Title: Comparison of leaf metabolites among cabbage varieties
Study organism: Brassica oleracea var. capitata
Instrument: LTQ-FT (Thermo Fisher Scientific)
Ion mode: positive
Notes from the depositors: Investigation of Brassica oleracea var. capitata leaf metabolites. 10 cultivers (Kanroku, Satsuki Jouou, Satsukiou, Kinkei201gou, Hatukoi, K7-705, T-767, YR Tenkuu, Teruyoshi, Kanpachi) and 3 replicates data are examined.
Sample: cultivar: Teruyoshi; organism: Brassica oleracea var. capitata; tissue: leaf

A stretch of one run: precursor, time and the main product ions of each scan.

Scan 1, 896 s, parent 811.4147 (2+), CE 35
(665.7793 | 1053)|(666.5723 | 1376)|(680.1094 | 8164)|(681.0114 | 1672)|(722.7284 | 2230)|(736.3065 | 8193)|(737.0142 | 10000)|(788.1387 | 3049)
(789.0626 | 836)|(793.2119 | 1448)|(1065.4832 | 1201)|(1164.4995 | 2208)|(1165.5417 | 1685)|(1221.6636 | 1212)

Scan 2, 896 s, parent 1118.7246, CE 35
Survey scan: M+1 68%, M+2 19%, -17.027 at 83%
(648.9846 | 10000)

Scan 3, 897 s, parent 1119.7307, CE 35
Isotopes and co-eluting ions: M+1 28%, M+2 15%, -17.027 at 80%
(1073.3903 | 10000)|(1090.7451 | 8125)|(1091.8334 | 4175)

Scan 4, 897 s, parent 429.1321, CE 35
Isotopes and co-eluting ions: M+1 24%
(146.0956 | 10000)|(307.8219 | 1268)

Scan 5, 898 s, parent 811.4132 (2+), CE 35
(666.0018 | 964)|(680.1405 | 4585)|(681.1066 | 829)|(722.6500 | 1234)|(736.6139 | 10000)|(737.4837 | 2113)|(788.1711 | 1761)|(794.0563 | 587)
(801.7761 | 586)|(1065.4808 | 811)|(1164.5464 | 1521)|(1165.5859 | 1075)|(1221.6283 | 739)|(1222.5773 | 576)

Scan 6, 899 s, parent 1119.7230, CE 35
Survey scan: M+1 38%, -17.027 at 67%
(441.2666 | 10000)|(732.3729 | 4761)|(735.7502 | 3821)|(1061.5117 | 6274)

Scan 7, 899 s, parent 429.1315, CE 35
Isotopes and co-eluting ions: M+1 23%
(146.1049 | 10000)|(307.2257 | 211)|(308.0080 | 1129)

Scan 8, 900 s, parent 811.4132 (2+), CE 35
(666.1376 | 1465)|(680.0919 | 5039)|(681.0042 | 759)|(722.6674 | 1137)|(728.1967 | 615)|(736.6605 | 10000)|(737.5103 | 1654)|(788.1445 | 1818)
(789.0113 | 561)|(793.5134 | 953)|(1065.4723 | 691)|(1164.5106 | 1576)|(1165.5984 | 1251)|(1221.6283 | 663)

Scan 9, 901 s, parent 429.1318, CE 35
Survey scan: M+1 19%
(146.0519 | 10000)|(308.0097 | 947)

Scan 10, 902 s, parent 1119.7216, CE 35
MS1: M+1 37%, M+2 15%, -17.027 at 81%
(746.1263 | 5205)|(1102.5249 | 10000)

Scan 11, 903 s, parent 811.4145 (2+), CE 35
(665.7516 | 556)|(666.4859 | 1111)|(680.1556 | 4858)|(680.9312 | 1185)|(722.8207 | 1451)|(736.6419 | 10000)|(737.5671 | 2881)|(788.2512 | 1748)
(789.0531 | 536)|(793.4822 | 919)|(1065.4738 | 718)|(1164.5858 | 1466)|(1165.6110 | 1792)|(1222.6693 | 607)

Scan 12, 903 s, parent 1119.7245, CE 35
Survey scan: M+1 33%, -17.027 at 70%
(1028.7913 | 6958)|(1057.2437 | 10000)

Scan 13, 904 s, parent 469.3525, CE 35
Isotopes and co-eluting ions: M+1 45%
(218.0566 | 3206)|(222.0591 | 1760)|(309.9107 | 2288)|(325.2029 | 4199)|(331.6823 | 1788)|(342.4158 | 1926)|(353.0700 | 1583)|(368.2155 | 2220)
(391.7640 | 2913)|(410.2098 | 6870)|(411.1156 | 1649)|(423.2030 | 2028)|(426.3579 | 2800)|(451.2641 | 10000)

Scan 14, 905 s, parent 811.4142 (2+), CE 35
(666.1016 | 1353)|(680.1234 | 4556)|(680.9948 | 1134)|(722.4126 | 542)|(723.1758 | 859)|(727.9647 | 565)|(736.6264 | 10000)|(737.5583 | 1479)
(788.1360 | 1414)|(788.9484 | 699)|(793.6142 | 724)|(1066.4858 | 589)|(1164.5410 | 1584)|(1165.6431 | 1014)

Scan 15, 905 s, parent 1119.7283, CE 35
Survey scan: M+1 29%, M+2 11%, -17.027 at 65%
(745.1424 | 9019)|(906.4788 | 10000)|(945.9017 | 4868)|(962.5912 | 4402)|(1061.7130 | 2734)

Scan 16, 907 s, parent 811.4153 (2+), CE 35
(665.7573 | 632)|(666.4952 | 835)|(680.0510 | 4724)|(680.9009 | 694)|(723.1164 | 928)|(736.6081 | 10000)|(737.4717 | 1759)|(788.1196 | 1932)
(788.9797 | 506)|(793.1117 | 738)|(1065.4546 | 775)|(1164.4884 | 1425)|(1165.5491 | 1131)|(1221.6298 | 601)

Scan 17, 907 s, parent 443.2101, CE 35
(177.0257 | 109)|(221.1349 | 9023)|(222.1419 | 10000)|(382.8939 | 195)|(383.9804 | 648)

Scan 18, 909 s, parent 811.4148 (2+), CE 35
(665.7908 | 538)|(666.5077 | 747)|(680.1188 | 3994)|(681.0143 | 1016)|(723.1282 | 706)|(736.6579 | 10000)|(737.5181 | 1560)|(788.1631 | 1311)
(789.0261 | 501)|(793.5901 | 823)|(1065.5242 | 759)|(1164.5745 | 1299)|(1165.6146 | 1008)|(1221.5912 | 641)

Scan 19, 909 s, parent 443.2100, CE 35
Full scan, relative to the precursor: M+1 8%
(177.2066 | 109)|(221.1359 | 9316)|(222.1482 | 10000)|(383.0055 | 158)|(384.0333 | 560)

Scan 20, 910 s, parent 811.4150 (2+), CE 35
(666.2180 | 1252)|(680.1341 | 4819)|(680.9178 | 1891)|(722.7419 | 1508)|(736.6942 | 10000)|(737.4799 | 3220)|(788.1727 | 1584)|(789.1822 | 521)
(793.6083 | 887)|(1065.5305 | 606)|(1066.4597 | 711)|(1164.6536 | 1300)|(1165.6094 | 1536)|(1222.5736 | 638)

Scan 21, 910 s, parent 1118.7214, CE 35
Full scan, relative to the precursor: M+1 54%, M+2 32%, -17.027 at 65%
(609.6981 | 10000)

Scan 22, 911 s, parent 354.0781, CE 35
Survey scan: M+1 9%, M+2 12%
(130.1205 | 382)|(177.0382 | 728)|(207.9805 | 1218)|(225.0132 | 10000)|(261.0588 | 108)|(278.9767 | 1102)|(336.0799 | 248)

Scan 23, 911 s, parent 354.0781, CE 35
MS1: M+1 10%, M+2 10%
(130.1036 | 338)|(177.1448 | 837)|(207.9656 | 1361)|(225.0371 | 10000)|(261.0059 | 124)|(278.9968 | 1211)|(336.0974 | 168)

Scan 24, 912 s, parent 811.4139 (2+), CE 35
(666.0905 | 1456)|(680.1310 | 6250)|(681.0566 | 1418)|(722.7110 | 1692)|(736.3239 | 4878)|(737.1159 | 10000)|(788.1729 | 2089)|(794.0051 | 995)
(801.9444 | 823)|(1065.4426 | 900)|(1066.5447 | 971)|(1164.5527 | 1748)|(1165.5249 | 2040)|(1221.5841 | 934)

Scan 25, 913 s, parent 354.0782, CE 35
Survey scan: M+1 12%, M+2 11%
(122.0602 | 108)|(130.1659 | 324)|(177.0767 | 828)|(207.9556 | 1350)|(225.0388 | 10000)|(279.0349 | 1080)|(336.1814 | 219)

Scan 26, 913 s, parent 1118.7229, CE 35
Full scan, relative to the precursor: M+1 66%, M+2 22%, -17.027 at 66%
(933.2896 | 10000)

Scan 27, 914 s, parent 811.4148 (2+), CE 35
(665.7886 | 597)|(666.6150 | 782)|(680.1104 | 4390)|(681.0157 | 684)|(722.6440 | 988)|(727.6859 | 537)|(736.6273 | 10000)|(737.5262 | 1282)
(788.1780 | 1997)|(793.2696 | 888)|(1065.5193 | 720)|(1164.5852 | 1395)|(1165.5342 | 1042)|(1221.6388 | 496)

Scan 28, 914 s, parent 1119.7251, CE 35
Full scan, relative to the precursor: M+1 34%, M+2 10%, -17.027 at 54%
(501.4767 | 8218)|(723.5189 | 2273)|(803.1541 | 3274)|(1087.2091 | 10000)

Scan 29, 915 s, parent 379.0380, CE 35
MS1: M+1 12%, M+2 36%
(310.0112 | 3279)|(311.0250 | 10000)

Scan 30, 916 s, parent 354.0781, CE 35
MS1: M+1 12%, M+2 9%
(130.1239 | 389)|(177.1346 | 777)|(207.9207 | 1298)|(225.0358 | 10000)|(279.1014 | 1205)|(336.0620 | 302)

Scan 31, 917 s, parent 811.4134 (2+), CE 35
(666.2039 | 1070)|(680.1768 | 4419)|(681.0573 | 1116)|(722.8369 | 1254)|(736.7206 | 10000)|(737.5434 | 1815)|(788.2607 | 1674)|(788.9673 | 691)
(793.5965 | 732)|(1065.4640 | 568)|(1066.5101 | 569)|(1164.5682 | 1351)|(1165.5895 | 1245)|(1222.6223 | 598)

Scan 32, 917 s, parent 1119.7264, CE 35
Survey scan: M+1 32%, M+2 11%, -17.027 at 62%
(609.3184 | 10000)|(779.1090 | 4534)|(877.9100 | 2012)|(944.7369 | 2981)

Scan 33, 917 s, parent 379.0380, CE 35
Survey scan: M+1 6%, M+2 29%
(310.0122 | 3203)|(310.9868 | 10000)

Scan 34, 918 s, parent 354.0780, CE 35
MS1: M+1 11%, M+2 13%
(130.1170 | 291)|(177.1590 | 865)|(208.0264 | 1138)|(225.0491 | 10000)|(279.0915 | 1005)|(335.9987 | 153)|(337.0937 | 105)

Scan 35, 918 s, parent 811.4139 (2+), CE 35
(665.8148 | 787)|(666.4520 | 734)|(680.0862 | 4917)|(681.0345 | 999)|(722.7047 | 1366)|(736.6114 | 10000)|(737.4685 | 1953)|(788.1664 | 1671)
(793.1926 | 584)|(1065.4834 | 706)|(1164.5128 | 1709)|(1165.5635 | 1145)|(1221.6532 | 581)|(1222.6448 | 550)

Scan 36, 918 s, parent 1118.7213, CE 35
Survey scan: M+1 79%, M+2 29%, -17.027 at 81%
(650.6002 | 9268)|(736.3776 | 10000)|(1061.6965 | 6948)

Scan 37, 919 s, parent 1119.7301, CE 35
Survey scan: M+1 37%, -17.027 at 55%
(957.4293 | 10000)

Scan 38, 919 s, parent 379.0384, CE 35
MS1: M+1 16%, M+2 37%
(310.0094 | 3154)|(310.9883 | 10000)

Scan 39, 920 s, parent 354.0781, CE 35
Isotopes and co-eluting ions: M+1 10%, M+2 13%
(177.1410 | 792)|(208.0565 | 1072)|(225.0147 | 10000)|(261.0585 | 109)|(279.1175 | 1175)|(336.0991 | 196)

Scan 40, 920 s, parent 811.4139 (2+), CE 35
(666.0975 | 2467)|(680.1115 | 9399)|(681.1093 | 1466)|(722.3549 | 1383)|(723.1042 | 1409)|(727.9672 | 1282)|(736.3055 | 10000)|(736.9119 | 9683)
(737.6414 | 2952)|(788.1245 | 3425)|(801.7387 | 970)|(1065.4937 | 1229)|(1164.5399 | 2996)|(1165.5881 | 1865)

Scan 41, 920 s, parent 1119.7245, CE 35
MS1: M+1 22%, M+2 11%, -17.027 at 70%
(942.8934 | 10000)

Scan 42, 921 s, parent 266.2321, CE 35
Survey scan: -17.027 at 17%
(166.1087 | 1068)|(167.1448 | 918)|(174.0593 | 510)|(202.0989 | 4702)|(203.0046 | 487)|(222.0722 | 462)|(225.0871 | 724)|(230.2375 | 624)
(237.9432 | 10000)|(239.1169 | 534)|(247.9806 | 1814)|(249.1199 | 1360)|(250.0327 | 916)|(250.9865 | 1985)

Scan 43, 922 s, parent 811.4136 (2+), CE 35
(665.8007 | 1012)|(666.5281 | 1490)|(680.0646 | 7441)|(680.9859 | 1489)|(722.7283 | 2219)|(736.3921 | 10000)|(737.0524 | 9517)|(788.1498 | 3137)
(793.5812 | 1351)|(801.7751 | 829)|(1065.4816 | 1205)|(1164.5593 | 2257)|(1165.5667 | 2018)|(1221.5287 | 968)

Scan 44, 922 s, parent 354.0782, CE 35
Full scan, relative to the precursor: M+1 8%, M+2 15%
(177.0625 | 974)|(207.9696 | 1243)|(224.9814 | 10000)|(261.0381 | 103)|(279.0717 | 1203)|(336.0854 | 234)

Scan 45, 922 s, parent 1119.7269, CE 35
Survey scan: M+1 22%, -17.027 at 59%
(988.3423 | 7383)|(1091.2159 | 10000)

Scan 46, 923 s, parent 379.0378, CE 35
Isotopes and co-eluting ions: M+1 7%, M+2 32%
(310.0553 | 3574)|(310.9565 | 10000)

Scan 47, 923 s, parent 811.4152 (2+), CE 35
(666.5855 | 1052)|(680.2071 | 5259)|(680.9733 | 1604)|(722.7275 | 1630)|(736.7560 | 10000)|(737.4064 | 3188)|(788.5359 | 2131)|(793.2982 | 690)
(1066.6611 | 637)|(1164.5042 | 1085)|(1165.5359 | 1788)|(1166.5214 | 642)|(1221.6309 | 584)|(1222.6793 | 695)

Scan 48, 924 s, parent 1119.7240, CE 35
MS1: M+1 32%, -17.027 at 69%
(630.5602 | 10000)|(1055.5881 | 4070)

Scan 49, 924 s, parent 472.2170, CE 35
(251.0802 | 10000)

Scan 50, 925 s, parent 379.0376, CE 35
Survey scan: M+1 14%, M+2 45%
(309.9569 | 3386)|(311.0364 | 10000)

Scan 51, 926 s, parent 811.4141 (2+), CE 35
(666.3517 | 1141)|(679.7689 | 2056)|(680.4301 | 4248)|(722.7213 | 1218)|(727.9697 | 681)|(736.6636 | 10000)|(737.4849 | 2241)|(788.2346 | 2374)
(789.0866 | 615)|(793.8185 | 858)|(1066.5309 | 599)|(1164.5505 | 1268)|(1165.5762 | 1427)|(1222.6973 | 731)

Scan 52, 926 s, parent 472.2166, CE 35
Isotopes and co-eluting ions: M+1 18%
(251.0970 | 10000)|(310.1127 | 143)

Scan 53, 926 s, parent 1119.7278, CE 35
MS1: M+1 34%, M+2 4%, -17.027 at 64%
(929.5342 | 5322)|(960.5376 | 7388)|(1055.1182 | 4919)|(1101.8315 | 10000)

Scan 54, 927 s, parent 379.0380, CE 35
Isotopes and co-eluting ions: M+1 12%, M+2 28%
(310.0176 | 3088)|(311.0047 | 10000)

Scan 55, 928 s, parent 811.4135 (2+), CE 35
(665.7990 | 951)|(666.5577 | 1285)|(680.0689 | 7227)|(681.0054 | 1437)|(722.6390 | 1840)|(736.3200 | 7734)|(737.0187 | 10000)|(788.1685 | 3162)
(793.2571 | 1129)|(1065.4891 | 1313)|(1164.5674 | 2512)|(1165.5898 | 1617)|(1221.5111 | 1066)|(1222.6440 | 831)

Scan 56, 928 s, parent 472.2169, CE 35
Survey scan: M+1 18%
(251.1070 | 10000)|(310.2349 | 126)

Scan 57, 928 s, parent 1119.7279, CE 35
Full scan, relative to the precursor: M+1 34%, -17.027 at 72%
(409.1826 | 3625)|(431.2542 | 1870)|(685.3552 | 9136)|(817.0270 | 1663)|(888.0686 | 3755)|(986.6415 | 10000)

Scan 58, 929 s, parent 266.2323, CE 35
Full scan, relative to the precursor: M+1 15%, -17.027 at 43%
(136.1420 | 576)|(138.1254 | 800)|(165.9682 | 540)|(174.0594 | 557)|(202.0448 | 4805)|(203.0177 | 515)|(222.1567 | 790)|(223.1117 | 657)
(238.0107 | 10000)|(238.9931 | 1003)|(248.1328 | 1046)|(249.0085 | 1454)|(250.0797 | 972)|(251.0013 | 2435)

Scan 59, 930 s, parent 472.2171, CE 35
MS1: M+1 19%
(251.1595 | 10000)|(310.1554 | 130)

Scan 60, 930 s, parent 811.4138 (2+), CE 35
(666.0477 | 1938)|(679.8005 | 3428)|(680.5510 | 4624)|(722.5598 | 1948)|(736.3157 | 7354)|(736.9813 | 10000)|(788.1382 | 3059)|(793.1246 | 857)
(794.0177 | 645)|(1065.4840 | 1100)|(1164.5084 | 2373)|(1165.5667 | 1807)|(1221.6248 | 1080)|(1222.5886 | 826)

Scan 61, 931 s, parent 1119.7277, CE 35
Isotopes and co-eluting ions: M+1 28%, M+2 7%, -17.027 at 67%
(355.2438 | 3611)|(571.3680 | 10000)|(1007.2214 | 7280)

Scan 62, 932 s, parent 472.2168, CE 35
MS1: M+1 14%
(251.1480 | 10000)|(310.2027 | 126)

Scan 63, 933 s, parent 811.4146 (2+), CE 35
(666.1663 | 1836)|(680.0840 | 6328)|(680.9379 | 1459)|(722.7330 | 2140)|(728.0640 | 1000)|(736.2884 | 7847)|(737.0240 | 10000)|(788.1253 | 2646)
(793.2004 | 1337)|(1065.5339 | 1246)|(1164.5459 | 2043)|(1165.6583 | 1521)|(1221.6704 | 998)|(1222.6040 | 913)

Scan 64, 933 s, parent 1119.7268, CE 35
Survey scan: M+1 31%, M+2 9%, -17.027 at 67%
(571.3591 | 3103)|(634.4613 | 924)|(854.1864 | 2827)|(986.7744 | 10000)|(1078.6707 | 2883)|(1096.3029 | 8140)

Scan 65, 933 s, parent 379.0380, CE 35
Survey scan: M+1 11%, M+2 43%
(310.0665 | 3665)|(310.9904 | 10000)

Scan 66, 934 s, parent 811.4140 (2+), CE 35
(666.1236 | 1917)|(679.8041 | 2871)|(680.5630 | 6338)|(722.7081 | 1946)|(736.4626 | 7847)|(737.0869 | 10000)|(788.2123 | 2235)|(789.1161 | 1182)
(793.2818 | 782)|(1066.5127 | 842)|(1164.5542 | 1523)|(1165.5234 | 2357)|(1221.5732 | 782)|(1222.5502 | 856)

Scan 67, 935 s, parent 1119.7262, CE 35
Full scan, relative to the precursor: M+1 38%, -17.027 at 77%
(795.9225 | 8862)|(841.9043 | 10000)|(987.6340 | 8467)|(1081.6602 | 4409)

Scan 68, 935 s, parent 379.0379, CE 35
(310.0021 | 3364)|(310.9803 | 10000)

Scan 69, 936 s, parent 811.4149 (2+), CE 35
(665.7790 | 511)|(666.5691 | 947)|(680.1155 | 4006)|(680.9910 | 1039)|(722.3802 | 581)|(723.0452 | 575)|(736.6422 | 10000)|(737.5366 | 1488)
(788.1768 | 1643)|(788.9526 | 473)|(793.6612 | 752)|(1065.5293 | 556)|(1164.5332 | 1345)|(1165.5541 | 1121)

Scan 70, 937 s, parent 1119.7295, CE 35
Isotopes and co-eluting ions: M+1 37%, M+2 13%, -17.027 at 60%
(609.3583 | 4019)|(745.6462 | 7197)|(758.3967 | 10000)|(855.3322 | 9492)|(987.3990 | 5894)|(1100.0258 | 5762)

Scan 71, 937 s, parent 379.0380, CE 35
(233.2566 | 116)|(310.0587 | 4026)|(310.9775 | 10000)

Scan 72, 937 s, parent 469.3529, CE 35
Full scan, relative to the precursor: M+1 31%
(179.0341 | 4016)|(288.2303 | 974)|(307.7601 | 829)|(316.8146 | 1185)|(327.0560 | 1586)|(340.0396 | 10000)|(341.0331 | 898)|(393.9812 | 2286)
(401.8784 | 1338)|(403.3805 | 879)|(438.7351 | 1934)|(442.7828 | 1060)|(447.1956 | 1642)|(450.9782 | 4185)

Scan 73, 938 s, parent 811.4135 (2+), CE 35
(666.1520 | 1124)|(680.0926 | 3958)|(681.0272 | 865)|(722.6766 | 997)|(736.6090 | 10000)|(737.4984 | 1225)|(788.0859 | 1628)|(789.0746 | 489)
(793.1522 | 578)|(801.7386 | 478)|(1065.5076 | 641)|(1164.5088 | 1230)|(1165.5463 | 1030)|(1221.4897 | 484)

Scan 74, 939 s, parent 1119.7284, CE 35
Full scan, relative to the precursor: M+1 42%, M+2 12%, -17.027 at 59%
(669.2265 | 10000)|(890.3118 | 7710)

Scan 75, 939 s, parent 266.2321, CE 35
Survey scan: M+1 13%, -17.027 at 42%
(166.0695 | 923)|(167.1205 | 765)|(174.0968 | 1205)|(202.0918 | 5605)|(219.9687 | 507)|(222.1852 | 296)|(223.0368 | 483)|(225.0321 | 411)
(238.0245 | 10000)|(239.0276 | 508)|(248.0074 | 1606)|(249.0847 | 1637)|(250.0213 | 2065)|(250.9742 | 2234)

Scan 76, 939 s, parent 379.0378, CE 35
(310.1447 | 4495)|(311.0255 | 10000)

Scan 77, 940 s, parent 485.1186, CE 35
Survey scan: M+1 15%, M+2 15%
(162.2032 | 160)|(172.1526 | 170)|(179.0438 | 825)|(199.1074 | 213)|(245.2245 | 131)|(256.1747 | 187)|(274.1706 | 208)|(281.0976 | 864)
(308.1514 | 1045)|(322.1153 | 219)|(339.0458 | 588)|(356.0502 | 10000)|(410.1197 | 3174)|(467.1063 | 2006)

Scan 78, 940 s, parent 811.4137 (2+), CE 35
(666.0999 | 1388)|(680.1246 | 4800)|(680.9489 | 852)|(722.5780 | 682)|(723.1888 | 1021)|(736.6607 | 10000)|(737.4773 | 2435)|(787.8320 | 717)
(788.7038 | 1622)|(1065.5251 | 577)|(1164.5546 | 1377)|(1165.6763 | 1693)|(1221.6412 | 554)|(1222.6140 | 667)

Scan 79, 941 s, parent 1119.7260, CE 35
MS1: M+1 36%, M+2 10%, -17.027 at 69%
(625.9907 | 2271)|(669.5740 | 788)|(1021.1707 | 1995)|(1057.5906 | 10000)|(1061.3312 | 3159)

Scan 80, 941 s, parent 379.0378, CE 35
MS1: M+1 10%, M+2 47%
(310.0598 | 3738)|(310.9820 | 10000)

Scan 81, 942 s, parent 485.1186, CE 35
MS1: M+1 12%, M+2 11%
(162.0966 | 132)|(178.0372 | 144)|(179.0275 | 837)|(199.1698 | 178)|(253.0299 | 146)|(256.1786 | 163)|(274.1883 | 149)|(281.1311 | 837)
(308.1670 | 1019)|(322.1984 | 411)|(339.0020 | 438)|(356.1308 | 10000)|(410.1820 | 3025)|(467.0865 | 2091)

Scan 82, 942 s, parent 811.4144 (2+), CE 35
(666.1861 | 1178)|(680.2126 | 4160)|(680.9841 | 1195)|(723.1662 | 1060)|(736.6636 | 10000)|(737.5419 | 2460)|(788.2001 | 2094)|(793.4105 | 887)
(801.8525 | 486)|(1065.4783 | 583)|(1066.4701 | 497)|(1164.5674 | 1407)|(1165.6426 | 1510)|(1221.6072 | 606)

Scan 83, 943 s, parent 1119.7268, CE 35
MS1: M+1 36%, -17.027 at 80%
(758.7006 | 8296)|(855.5204 | 2230)|(933.2626 | 3254)|(987.0282 | 10000)

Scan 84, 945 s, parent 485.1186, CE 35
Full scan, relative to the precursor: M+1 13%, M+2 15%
(162.1563 | 317)|(179.1530 | 695)|(199.1013 | 205)|(236.0370 | 224)|(256.1083 | 156)|(272.1391 | 173)|(274.1681 | 273)|(281.0897 | 920)
(308.1782 | 1041)|(322.1093 | 420)|(339.1477 | 344)|(356.0434 | 10000)|(410.2095 | 3335)|(467.1485 | 1733)

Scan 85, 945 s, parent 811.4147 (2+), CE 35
(666.5584 | 945)|(680.1368 | 4812)|(680.9498 | 1102)|(722.7172 | 1274)|(736.7016 | 10000)|(737.5225 | 1772)|(788.3406 | 2410)|(793.5214 | 1084)
(1065.5085 | 548)|(1066.4557 | 602)|(1164.6051 | 1459)|(1165.6125 | 1356)|(1166.7251 | 532)|(1222.6177 | 543)

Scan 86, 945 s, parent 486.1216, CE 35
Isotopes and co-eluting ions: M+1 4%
(179.1085 | 732)|(180.1808 | 447)|(281.0476 | 1265)|(282.0923 | 741)|(308.1740 | 757)|(309.2056 | 984)|(323.2237 | 453)|(340.2172 | 510)
(356.0652 | 9180)|(357.1343 | 10000)|(410.1396 | 1412)|(411.0808 | 3889)|(467.1490 | 1155)|(468.0954 | 3064)

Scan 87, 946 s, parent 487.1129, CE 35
(138.0387 | 311)|(179.1769 | 542)|(282.2309 | 493)|(283.1355 | 891)|(308.0939 | 600)|(310.0817 | 464)|(341.0717 | 681)|(356.0894 | 1030)
(357.2929 | 3000)|(358.1961 | 10000)|(411.1494 | 610)|(412.1674 | 3359)|(468.2956 | 656)|(469.1146 | 2343)

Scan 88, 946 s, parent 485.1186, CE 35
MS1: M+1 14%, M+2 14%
(162.1261 | 226)|(178.0730 | 193)|(179.1377 | 607)|(199.1508 | 206)|(212.1187 | 306)|(236.0605 | 173)|(256.1964 | 342)|(281.0378 | 1254)
(308.1780 | 953)|(322.1309 | 433)|(339.0332 | 443)|(356.1145 | 10000)|(410.0969 | 2915)|(467.1077 | 2590)

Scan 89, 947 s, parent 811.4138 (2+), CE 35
(666.1550 | 1356)|(679.8611 | 2361)|(680.4986 | 3782)|(722.7125 | 1122)|(736.6632 | 10000)|(737.5673 | 2394)|(787.8959 | 837)|(788.5625 | 1753)
(793.5900 | 800)|(801.9760 | 569)|(1065.5319 | 705)|(1066.4973 | 533)|(1164.5599 | 1350)|(1165.5334 | 1626)

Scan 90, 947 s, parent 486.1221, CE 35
(179.1686 | 662)|(180.1174 | 529)|(281.1153 | 551)|(282.0866 | 829)|(308.2148 | 533)|(309.1744 | 1129)|(323.2256 | 422)|(339.0886 | 392)
(340.2123 | 503)|(356.0069 | 4023)|(357.0159 | 10000)|(410.3582 | 945)|(411.2047 | 3879)|(468.1732 | 3462)

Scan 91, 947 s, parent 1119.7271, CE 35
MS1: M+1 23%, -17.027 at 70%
(511.0384 | 3398)|(812.2190 | 5557)|(877.2786 | 1259)|(897.3656 | 10000)|(957.2231 | 3845)|(1008.6960 | 5327)
